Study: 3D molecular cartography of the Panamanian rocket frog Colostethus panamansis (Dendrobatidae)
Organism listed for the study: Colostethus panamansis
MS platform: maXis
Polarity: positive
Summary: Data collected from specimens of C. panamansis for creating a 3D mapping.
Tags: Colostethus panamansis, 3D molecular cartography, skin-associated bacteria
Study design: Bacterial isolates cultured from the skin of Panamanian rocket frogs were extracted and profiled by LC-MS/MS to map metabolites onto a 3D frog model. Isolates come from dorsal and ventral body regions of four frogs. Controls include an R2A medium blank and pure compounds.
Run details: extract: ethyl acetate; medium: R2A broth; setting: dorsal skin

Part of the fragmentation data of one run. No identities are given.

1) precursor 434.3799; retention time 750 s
#mass/charge,rel. int.
434.385,43
432.307,78
397.310,92
368.253,57
338.323,162
337.318,999
320.309,109
319.305,545
291.313,80
249.220,110

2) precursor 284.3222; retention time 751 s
#mass/charge,rel. int.
284.322,879
238.133,63
236.220,63
229.258,312
228.255,999
225.180,139
207.171,59
167.146,36
140.120,43
109.112,55

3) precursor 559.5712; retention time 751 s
#mass/charge,rel. int.
559.573,999
557.462,32
557.421,44
557.366,27
489.408,48
488.411,83
443.450,66
414.308,40
368.300,46
136.074,151

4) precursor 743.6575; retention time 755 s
#mass/charge,rel. int.
743.653,999
741.616,20
687.649,7
686.638,7
418.326,5
368.257,8
364.285,7
123.054,6

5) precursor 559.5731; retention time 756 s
#mass/charge,rel. int.
559.572,999
557.456,11
557.375,12
556.477,12
542.429,14
489.412,29
488.408,36
443.434,12
442.301,11
136.074,119

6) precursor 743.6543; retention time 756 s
#mass/charge,rel. int.
743.653,999
741.642,12
741.572,7
687.645,7
686.658,16
685.546,7
399.323,12
390.234,7
355.172,6
337.152,6

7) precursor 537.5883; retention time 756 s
#mass/charge,rel. int.
310.337,33
300.338,45
299.336,198
284.310,35
283.308,163
282.306,999
281.322,129
254.268,39

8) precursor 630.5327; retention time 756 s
#mass/charge,rel. int.
630.537,999
377.356,102
376.356,468
357.100,30
356.109,47
355.109,162
299.090,108
277.172,251
225.069,35
223.091,111

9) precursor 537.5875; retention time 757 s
#mass/charge,rel. int.
300.337,40
299.334,144
283.311,119
282.307,999
281.322,112
254.272,43

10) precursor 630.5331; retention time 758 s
#mass/charge,rel. int.
630.530,999
377.347,71
376.358,478
359.063,74
357.107,48
355.102,74
299.093,71
285.037,71
277.169,189
223.088,84

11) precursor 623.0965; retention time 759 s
#mass/charge,rel. int.
623.091,999
558.072,261
541.066,93
540.060,847
478.036,404
476.042,205
456.029,207
416.008,138
394.008,211
351.996,150

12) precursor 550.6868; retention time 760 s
#mass/charge,rel. int.
550.682,999
399.319,23
384.286,29
356.290,25
305.156,22
263.153,25
251.202,48
237.132,35
227.142,26
225.063,21
